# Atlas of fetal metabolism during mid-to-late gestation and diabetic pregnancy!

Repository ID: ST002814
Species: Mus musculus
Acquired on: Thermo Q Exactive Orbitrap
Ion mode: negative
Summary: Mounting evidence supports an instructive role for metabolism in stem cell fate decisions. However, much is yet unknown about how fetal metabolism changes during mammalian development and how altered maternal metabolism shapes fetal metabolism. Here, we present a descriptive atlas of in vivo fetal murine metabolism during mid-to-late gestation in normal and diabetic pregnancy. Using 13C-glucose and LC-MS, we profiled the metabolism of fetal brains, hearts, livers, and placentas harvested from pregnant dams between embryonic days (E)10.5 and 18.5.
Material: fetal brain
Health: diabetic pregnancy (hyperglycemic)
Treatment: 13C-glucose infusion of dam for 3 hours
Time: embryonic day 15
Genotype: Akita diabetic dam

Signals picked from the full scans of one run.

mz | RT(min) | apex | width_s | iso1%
182.903 | 18.73 | 3.2e4 | 27 | -
604.736 | 18.73 | 3.2e4 | 17 | -
569.699 | 18.73 | 3.0e4 | 35 | -
172.916 | 18.79 | 1.2e5 | 93 | -
160.969 | 18.79 | 1.1e5 | 21 | -
558.710 | 18.79 | 1.0e5 | 48 | -
161.003 | 18.79 | 9.7e4 | 17 | -
156.938 | 18.79 | 9.3e4 | 52 | -
98.947 | 18.79 | 8.1e4 | 14 | -
116.945 | 18.79 | 7.6e4 | 20 | -
285.853 | 18.79 | 6.6e4 | 27 | -
203.907 | 18.79 | 6.3e4 | 27 | -
266.010 | 18.79 | 6.1e4 | 90 | -
508.731 | 18.79 | 3.7e4 | 38 | -
220.923 | 18.79 | 3.6e4 | 21 | -
620.677 | 18.79 | 2.8e4 | 28 | -
509.730 | 18.79 | 2.6e4 | 48 | -
139.991 | 18.79 | 2.5e4 | 27 | -
120.960 | 18.79 | 2.5e4 | 21 | -
682.645 | 18.79 | 2.3e4 | 31 | -
302.856 | 18.79 | 2.2e4 | 24 | -
95.004 | 18.79 | 2.1e4 | 59 | -
89.041 | 18.79 | 1.9e4 | 555 | -
458.754 | 18.85 | 2.1e5 | 31 | -
116.953 | 18.85 | 2.1e5 | 20 | -
116.925 | 18.85 | 2.0e5 | 10 | -
496.710 | 18.85 | 1.8e5 | 48 | -
238.897 | 18.85 | 1.7e5 | 27 | -
382.842 | 18.85 | 1.3e5 | 27 | -
160.925 | 18.85 | 1.3e5 | 14 | -
636.684 | 18.85 | 1.1e5 | 31 | -
422.796 | 18.85 | 1.1e5 | 28 | -
160.941 | 18.85 | 8.4e4 | 31 | -
596.665 | 18.85 | 8.3e4 | 41 | -
460.752 | 18.85 | 7.3e4 | 28 | -
498.708 | 18.85 | 7.2e4 | 38 | -
198.894 | 18.85 | 6.7e4 | 24 | -
202.917 | 18.85 | 6.7e4 | 62 | -
198.932 | 18.85 | 6.6e4 | 17 | -
72.952 | 18.85 | 6.5e4 | 42 | -
620.710 | 18.85 | 6.3e4 | 35 | -
522.752 | 18.85 | 5.5e4 | 28 | -
154.934 | 18.85 | 5.5e4 | 20 | -
236.897 | 18.85 | 5.4e4 | 21 | -
236.956 | 18.85 | 5.4e4 | 24 | -
612.639 | 18.85 | 5.3e4 | 52 | -
576.682 | 18.85 | 5.2e4 | 42 | -
202.900 | 18.85 | 5.0e4 | 28 | -
392.783 | 18.85 | 5.0e4 | 24 | -
116.951 | 18.85 | 4.9e4 | 27 | -
560.707 | 18.85 | 4.8e4 | 24 | -
196.925 | 18.85 | 4.6e4 | 31 | -
115.015 | 18.85 | 4.6e4 | 35 | -
676.637 | 18.85 | 4.4e4 | 31 | -
130.974 | 18.85 | 4.0e4 | 42 | -
296.823 | 18.85 | 3.9e4 | 17 | -
210.881 | 18.85 | 3.6e4 | 21 | -
138.984 | 18.85 | 3.4e4 | 31 | -
678.640 | 18.85 | 3.3e4 | 31 | -
577.687 | 18.85 | 3.2e4 | 14 | -
578.685 | 18.85 | 3.2e4 | 28 | -
179.928 | 18.85 | 2.9e4 | 24 | -
158.910 | 18.85 | 2.8e4 | 28 | -
138.990 | 18.85 | 2.8e4 | 35 | -
856.512 | 18.85 | 2.8e4 | 24 | -
517.717 | 18.85 | 2.6e4 | 52 | -
378.768 | 18.85 | 2.6e4 | 28 | -
240.895 | 18.85 | 2.6e4 | 24 | -
310.837 | 18.85 | 2.2e4 | 24 | -
118.991 | 18.85 | 2.1e4 | 24 | -
95.994 | 18.85 | 2.1e4 | 21 | -
96.009 | 18.85 | 2.1e4 | 28 | -
720.601 | 18.85 | 2.1e4 | 38 | -
150.946 | 18.85 | 2.0e4 | 48 | -
118.922 | 18.85 | 1.9e4 | 17 | -
818.558 | 18.85 | 1.8e4 | 55 | -
139.930 | 18.85 | 1.8e4 | 34 | -
177.930 | 18.90 | 2.3e5 | 28 | -
115.974 | 18.90 | 2.2e5 | 31 | -
474.728 | 18.90 | 2.2e5 | 31 | -
414.764 | 18.90 | 2.0e5 | 28 | -
242.894 | 18.90 | 1.9e5 | 28 | -
376.770 | 18.90 | 1.9e5 | 24 | -
256.869 | 18.90 | 1.6e5 | 24 | -
520.754 | 18.90 | 1.5e5 | 28 | -
240.856 | 18.90 | 1.4e5 | 24 | -
360.861 | 18.90 | 1.4e5 | 24 | -
430.738 | 18.90 | 1.1e5 | 35 | -
222.923 | 18.90 | 1.0e5 | 41 | -
194.948 | 18.90 | 1.0e5 | 66 | -
159.005 | 18.90 | 9.4e4 | 42 | -
538.726 | 18.90 | 9.3e4 | 28 | -
174.923 | 18.90 | 9.1e4 | 31 | -
182.987 | 18.90 | 8.6e4 | 31 | -
476.726 | 18.90 | 8.4e4 | 35 | -
416.762 | 18.90 | 7.5e4 | 31 | -
340.812 | 18.90 | 7.2e4 | 24 | -
498.772 | 18.90 | 7.1e4 | 24 | -
159.964 | 18.90 | 6.3e4 | 31 | -
638.682 | 18.90 | 5.9e4 | 31 | -
598.728 | 18.90 | 5.6e4 | 24 | -
179.909 | 18.90 | 5.4e4 | 28 | -
119.000 | 18.90 | 5.1e4 | 31 | -
432.736 | 18.90 | 5.0e4 | 38 | -
634.621 | 18.90 | 4.7e4 | 48 | -
440.768 | 18.90 | 4.7e4 | 21 | -
696.621 | 18.90 | 4.6e4 | 38 | -
376.808 | 18.90 | 4.5e4 | 28 | -
141.953 | 18.90 | 4.3e4 | 31 | -
362.859 | 18.90 | 4.2e4 | 21 | -
220.850 | 18.90 | 4.2e4 | 17 | -
758.621 | 18.90 | 3.9e4 | 38 | -
244.892 | 18.90 | 3.8e4 | 31 | -
401.782 | 18.90 | 3.5e4 | 31 | -
114.979 | 18.90 | 3.4e4 | 34 | -
222.020 | 18.90 | 3.4e4 | 42 | -
500.770 | 18.90 | 3.3e4 | 17 | -
736.639 | 18.90 | 3.2e4 | 21 | -
614.637 | 18.90 | 3.2e4 | 52 | -
622.708 | 18.90 | 3.0e4 | 28 | -
680.647 | 18.90 | 2.9e4 | 48 | -
280.849 | 18.90 | 2.8e4 | 28 | -
444.778 | 18.90 | 2.8e4 | 38 | -
575.682 | 18.90 | 2.7e4 | 24 | -
636.620 | 18.90 | 2.7e4 | 48 | -
718.603 | 18.90 | 2.7e4 | 62 | -
354.827 | 18.90 | 2.5e4 | 21 | -
798.576 | 18.90 | 2.5e4 | 28 | -
872.488 | 18.90 | 2.4e4 | 42 | -
118.970 | 18.90 | 2.3e4 | 27 | -
94.969 | 18.90 | 2.2e4 | 93 | -
184.892 | 18.90 | 2.1e4 | 69 | -
619.678 | 18.90 | 2.0e4 | 31 | -
180.951 | 18.90 | 1.8e4 | 27 | -
365.965 | 18.90 | 1.7e4 | 72 | -
742.648 | 18.90 | 1.6e4 | 45 | -
116.924 | 18.96 | 2.5e5 | 17 | -
116.972 | 18.96 | 2.2e5 | 31 | -
536.728 | 18.96 | 1.9e5 | 35 | -
141.972 | 18.96 | 1.9e5 | 34 | -
116.961 | 18.96 | 1.7e5 | 31 | -
97.982 | 18.96 | 1.6e5 | 38 | -
232.904 | 18.96 | 1.2e5 | 31 | -
134.969 | 18.96 | 1.0e5 | 38 | -
301.827 | 18.96 | 9.9e4 | 24 | -
236.820 | 18.96 | 8.7e4 | 28 | -
160.955 | 18.96 | 8.7e4 | 34 | -
160.892 | 18.96 | 8.4e4 | 17 | -
72.951 | 18.96 | 8.1e4 | 17 | -
160.953 | 18.96 | 7.8e4 | 24 | -
160.971 | 18.96 | 7.8e4 | 35 | -
72.975 | 18.96 | 7.4e4 | 28 | -
198.936 | 18.96 | 6.9e4 | 31 | -
514.681 | 18.96 | 6.8e4 | 28 | -
198.978 | 18.96 | 6.6e4 | 31 | -
658.666 | 18.96 | 6.5e4 | 59 | 37
198.828 | 18.96 | 6.4e4 | 21 | -
100.963 | 18.96 | 5.7e4 | 42 | -
154.907 | 18.96 | 4.9e4 | 21 | -
154.965 | 18.96 | 4.9e4 | 28 | -
97.963 | 18.96 | 4.8e4 | 35 | -
236.903 | 18.96 | 4.7e4 | 21 | -
154.936 | 18.96 | 4.2e4 | 28 | -
314.850 | 18.96 | 3.9e4 | 72 | -
238.884 | 18.96 | 3.9e4 | 35 | -
796.577 | 18.96 | 3.9e4 | 48 | -
219.881 | 18.96 | 3.7e4 | 17 | -
74.972 | 18.96 | 3.6e4 | 35 | -
650.594 | 18.96 | 3.2e4 | 38 | -
720.666 | 18.96 | 3.1e4 | 38 | -
586.673 | 18.96 | 3.1e4 | 17 | -
525.704 | 18.96 | 3.0e4 | 17 | -
134.924 | 18.96 | 2.8e4 | 52 | -
738.639 | 18.96 | 2.7e4 | 24 | -
198.916 | 18.96 | 2.6e4 | 17 | -
686.629 | 18.96 | 2.6e4 | 28 | -
303.825 | 18.96 | 2.5e4 | 17 | -
552.675 | 18.96 | 2.5e4 | 28 | -
138.959 | 18.96 | 2.5e4 | 28 | -
118.942 | 18.96 | 2.5e4 | 31 | -
95.959 | 18.96 | 2.4e4 | 20 | -
384.841 | 18.96 | 2.3e4 | 14 | -
197.920 | 18.96 | 2.2e4 | 14 | -
95.995 | 18.96 | 2.1e4 | 31 | -
527.709 | 18.96 | 2.1e4 | 35 | -
396.795 | 18.96 | 2.0e4 | 65 | -
118.971 | 18.96 | 1.9e4 | 31 | -
498.739 | 18.96 | 1.9e4 | 45 | -
139.993 | 18.96 | 1.8e4 | 31 | -
540.725 | 18.96 | 1.6e4 | 55 | -
500.706 | 18.96 | 1.6e4 | 35 | -
116.954 | 19.02 | 2.1e5 | 38 | -
160.926 | 19.02 | 1.2e5 | 21 | -
512.683 | 19.02 | 1.2e5 | 52 | -
182.936 | 19.02 | 1.1e5 | 62 | -
161.001 | 19.02 | 9.1e4 | 21 | -
183.029 | 19.02 | 8.9e4 | 48 | -
72.985 | 19.02 | 8.7e4 | 31 | -
674.639 | 19.02 | 6.9e4 | 45 | -
150.958 | 19.02 | 6.4e4 | 45 | -
176.937 | 19.02 | 4.7e4 | 45 | -
598.664 | 19.02 | 4.6e4 | 52 | -
182.909 | 19.02 | 4.1e4 | 28 | -
182.996 | 19.02 | 3.9e4 | 96 | -
516.718 | 19.02 | 3.2e4 | 35 | -
712.595 | 19.02 | 3.2e4 | 42 | -
566.696 | 19.02 | 3.1e4 | 35 | -
185.026 | 19.02 | 3.0e4 | 181 | -
698.619 | 19.02 | 3.0e4 | 42 | -
567.696 | 19.02 | 2.9e4 | 28 | -
617.674 | 19.02 | 2.7e4 | 24 | -
340.829 | 19.02 | 2.7e4 | 72 | -
734.577 | 19.02 | 2.6e4 | 52 | -
636.652 | 19.02 | 2.5e4 | 35 | -
834.533 | 19.02 | 2.4e4 | 48 | -
559.708 | 19.02 | 2.4e4 | 24 | -
194.936 | 19.02 | 2.3e4 | 52 | -
497.740 | 19.02 | 2.3e4 | 48 | -
667.651 | 19.02 | 2.3e4 | 28 | -
144.954 | 19.02 | 2.1e4 | 66 | -
160.919 | 19.02 | 1.8e4 | 35 | -
874.485 | 19.02 | 1.8e4 | 42 | -
72.962 | 19.08 | 1.0e5 | 17 | -
574.683 | 19.08 | 8.8e4 | 38 | -
714.593 | 19.08 | 3.0e4 | 35 | -
116.974 | 19.14 | 2.0e5 | 28 | -
182.955 | 19.14 | 7.6e4 | 38 | -
116.977 | 19.14 | 4.1e4 | 25 | -
524.705 | 19.14 | 2.5e4 | 24 | -
666.651 | 19.14 | 2.0e4 | 35 | -
190.891 | 19.14 | 1.5e4 | 59 | -
116.946 | 19.19 | 8.3e4 | 42 | -
184.988 | 19.19 | 2.9e4 | 125 | -
184.951 | 19.19 | 2.6e4 | 24 | -
125.958 | 19.19 | 1.6e4 | 48 | -
577.687 | 19.25 | 1.7e4 | 24 | -
118.008 | 19.31 | 1.4e4 | 181 | -
182.990 | 19.37 | 8.9e4 | 184 | -
183.027 | 19.37 | 7.4e4 | 41 | -
184.986 | 19.37 | 3.2e4 | 66 | -
536.701 | 19.37 | 1.7e4 | 38 | -
184.951 | 19.48 | 2.5e4 | 62 | -
184.968 | 19.48 | 1.6e4 | 27 | -
182.896 | 19.54 | 8.2e4 | 55 | -
182.954 | 19.54 | 7.9e4 | 90 | -
470.760 | 19.54 | 1.9e4 | 38 | -
182.938 | 19.65 | 7.0e4 | 59 | -
161.943 | 19.71 | 1.4e4 | 17 | -
294.851 | 19.77 | 2.1e4 | 73 | -
380.821 | 19.77 | 1.9e4 | 34 | -
336.808 | 19.77 | 1.8e4 | 38 | -
370.804 | 19.77 | 1.7e4 | 34 | -
324.855 | 19.77 | 1.7e4 | 27 | -
272.837 | 19.77 | 1.4e4 | 38 | -
117.953 | 19.77 | 1.4e4 | 48 | -
392.773 | 19.77 | 1.3e4 | 31 | -
403.921 | 19.77 | 1.3e4 | 37 | -
298.876 | 19.83 | 3.2e4 | 27 | -
360.824 | 19.83 | 2.5e4 | 35 | -
496.753 | 19.83 | 1.4e4 | 34 | -
454.786 | 19.83 | 1.3e4 | 17 | -
442.768 | 19.83 | 1.3e4 | 24 | -
254.862 | 19.88 | 4.9e4 | 86 | -
278.877 | 19.88 | 3.7e4 | 27 | -
94.969 | 19.88 | 2.0e4 | 97 | -
376.798 | 19.88 | 2.0e4 | 34 | -
266.892 | 19.88 | 1.9e4 | 34 | -
185.029 | 19.88 | 1.6e4 | 27 | -
426.807 | 19.88 | 1.5e4 | 28 | -
256.895 | 19.88 | 1.4e4 | 31 | -
466.759 | 19.88 | 1.3e4 | 17 | -
426.794 | 19.88 | 1.3e4 | 27 | -
304.868 | 19.94 | 5.5e4 | 28 | -
210.925 | 19.94 | 5.4e4 | 42 | -
216.930 | 19.94 | 4.5e4 | 35 | -
448.788 | 19.94 | 2.4e4 | 21 | -
320.833 | 19.94 | 2.2e4 | 38 | -
192.915 | 19.94 | 1.5e4 | 42 | -
364.847 | 19.94 | 1.4e4 | 24 | -
386.825 | 19.94 | 1.3e4 | 21 | -
326.850 | 20.00 | 6.9e4 | 28 | -
344.850 | 20.00 | 2.8e4 | 52 | -
366.843 | 20.00 | 2.7e4 | 28 | -
250.918 | 20.00 | 2.5e4 | 38 | -
222.910 | 20.00 | 2.5e4 | 28 | -
292.874 | 20.00 | 1.4e4 | 38 | -
408.806 | 20.00 | 1.4e4 | 21 | -
410.821 | 20.00 | 1.3e4 | 38 | -
238.888 | 20.05 | 5.9e4 | 38 | -
270.892 | 20.05 | 5.5e4 | 45 | -
370.851 | 20.05 | 2.8e4 | 63 | -
330.859 | 20.05 | 2.1e4 | 59 | -
327.984 | 20.05 | 1.5e4 | 53 | -
352.840 | 20.05 | 1.5e4 | 56 | -
244.905 | 20.11 | 1.1e5 | 52 | -
310.877 | 20.11 | 4.9e4 | 60 | -
350.869 | 20.11 | 2.2e4 | 56 | -
282.902 | 20.11 | 2.1e4 | 45 | -
392.833 | 20.11 | 1.9e4 | 53 | -
304.859 | 20.11 | 1.7e4 | 45 | -
432.814 | 20.11 | 1.6e4 | 28 | -
287.992 | 20.11 | 1.5e4 | 38 | -
174.917 | 20.11 | 1.3e4 | 63 | -
288.894 | 20.23 | 2.9e4 | 177 | -
95.004 | 20.23 | 1.8e4 | 129 | -
182.955 | 20.29 | 7.6e4 | 108 | -
182.898 | 20.29 | 6.7e4 | 28 | -
260.923 | 20.34 | 1.3e4 | 157 | -
178.974 | 20.47 | 2.8e4 | 167 | -
266.928 | 20.47 | 2.1e4 | 160 | -
184.952 | 20.52 | 2.0e4 | 97 | -
105.934 | 20.52 | 1.7e4 | 38 | -
123.945 | 20.52 | 1.7e4 | 38 | -
182.982 | 20.52 | 1.7e4 | 39 | -
140.977 | 20.58 | 8.7e4 | 183 | -
184.934 | 20.64 | 2.0e4 | 28 | -
133.017 | 20.64 | 1.6e4 | 190 | -
182.938 | 20.76 | 6.1e4 | 24 | -
134.984 | 20.81 | 6.1e4 | 167 | -
78.958 | 20.81 | 1.7e4 | 252 | -
224.914 | 20.81 | 1.5e4 | 170 | -
336.867 | 20.87 | 3.2e4 | 193 | -
234.944 | 20.93 | 3.1e4 | 163 | -
184.895 | 20.93 | 2.3e4 | 74 | -
254.930 | 20.93 | 1.9e4 | 153 | -
328.887 | 20.93 | 1.6e4 | 160 | -
94.955 | 20.93 | 1.4e4 | 53 | -
254.918 | 20.99 | 1.5e5 | 173 | -
376.859 | 20.99 | 2.9e4 | 176 | -
276.925 | 20.99 | 1.7e4 | 149 | -
300.916 | 20.99 | 1.3e4 | 157 | -
120.971 | 21.05 | 1.9e5 | 489 | -
354.877 | 21.05 | 6.0e4 | 173 | 20
182.999 | 21.05 | 1.4e4 | 32 | -
182.986 | 21.10 | 5.2e4 | 18 | -
160.963 | 21.10 | 2.3e4 | 170 | -
194.951 | 21.23 | 1.2e5 | 163 | -
200.956 | 21.23 | 5.4e4 | 163 | -
158.943 | 21.23 | 2.3e4 | 170 | -
372.875 | 21.23 | 2.0e4 | 156 | -
250.947 | 21.28 | 2.5e5 | 176 | -
182.956 | 21.28 | 6.9e4 | 39 | -
182.991 | 21.34 | 6.1e4 | 28 | -
184.989 | 21.34 | 2.0e4 | 35 | -
316.891 | 21.34 | 1.3e4 | 170 | -
123.945 | 21.46 | 2.1e4 | 28 | -
95.004 | 21.52 | 1.4e4 | 59 | -
276.901 | 21.57 | 1.8e4 | 163 | -
141.965 | 21.57 | 1.6e4 | 160 | -
184.952 | 21.63 | 2.0e4 | 109 | -
118.950 | 21.63 | 1.7e4 | 163 | -
182.955 | 21.69 | 6.3e4 | 98 | -
154.958 | 21.69 | 5.8e4 | 170 | -
182.996 | 21.69 | 2.4e4 | 83 | -
251.946 | 21.81 | 2.7e4 | 170 | -
194.963 | 21.81 | 1.9e4 | 150 | -
183.027 | 21.86 | 6.1e4 | 31 | -
294.911 | 21.86 | 4.1e4 | 160 | -
198.948 | 21.86 | 1.7e4 | 170 | -
192.974 | 21.86 | 1.6e4 | 150 | -
388.852 | 21.86 | 1.5e4 | 187 | -
172.969 | 21.92 | 2.5e5 | 183 | -
314.885 | 21.98 | 9.1e4 | 179 | -
234.932 | 22.03 | 1.6e4 | 176 | -
173.969 | 22.03 | 1.6e4 | 150 | -
74.992 | 22.09 | 6.8e4 | 194 | -
182.938 | 22.09 | 5.9e4 | 31 | -
154.971 | 22.09 | 3.8e4 | 157 | -
232.949 | 22.09 | 2.0e4 | 153 | -
292.915 | 22.09 | 1.8e4 | 146 | -
288.069 | 22.09 | 1.4e4 | 163 | -
252.943 | 22.15 | 2.5e4 | 153 | -
255.918 | 22.15 | 1.9e4 | 150 | -
296.881 | 22.15 | 1.6e4 | 212 | -
312.909 | 22.15 | 1.5e4 | 142 | -
332.895 | 22.21 | 4.3e4 | 176 | -
232.936 | 22.21 | 1.3e4 | 176 | -
152.982 | 22.27 | 2.8e4 | 157 | -
176.941 | 22.32 | 2.3e4 | 163 | -
330.921 | 22.32 | 2.0e4 | 172 | -
212.949 | 22.32 | 1.8e4 | 153 | -
300.903 | 22.32 | 1.3e4 | 170 | -
168.960 | 22.38 | 3.7e4 | 160 | -
245.977 | 22.38 | 1.4e4 | 231 | -
176.935 | 22.44 | 4.6e4 | 170 | -
190.918 | 22.44 | 1.5e4 | 149 | -
272.916 | 22.44 | 1.3e4 | 114 | -
112.934 | 22.49 | 1.4e4 | 149 | -
172.975 | 22.49 | 1.4e4 | 153 | -
243.980 | 22.55 | 4.1e4 | 359 | -
148.960 | 22.55 | 2.8e4 | 143 | -
140.045 | 22.55 | 1.4e4 | 79 | -
90.970 | 22.61 | 2.2e5 | 197 | -
134.960 | 22.61 | 5.3e4 | 180 | -
114.950 | 22.61 | 4.5e4 | 180 | -
158.975 | 22.61 | 2.4e4 | 156 | -
256.890 | 22.61 | 2.1e4 | 128 | -
113.034 | 22.61 | 2.0e4 | 135 | -
142.962 | 22.61 | 1.9e4 | 149 | -
114.018 | 22.61 | 1.9e4 | 135 | -
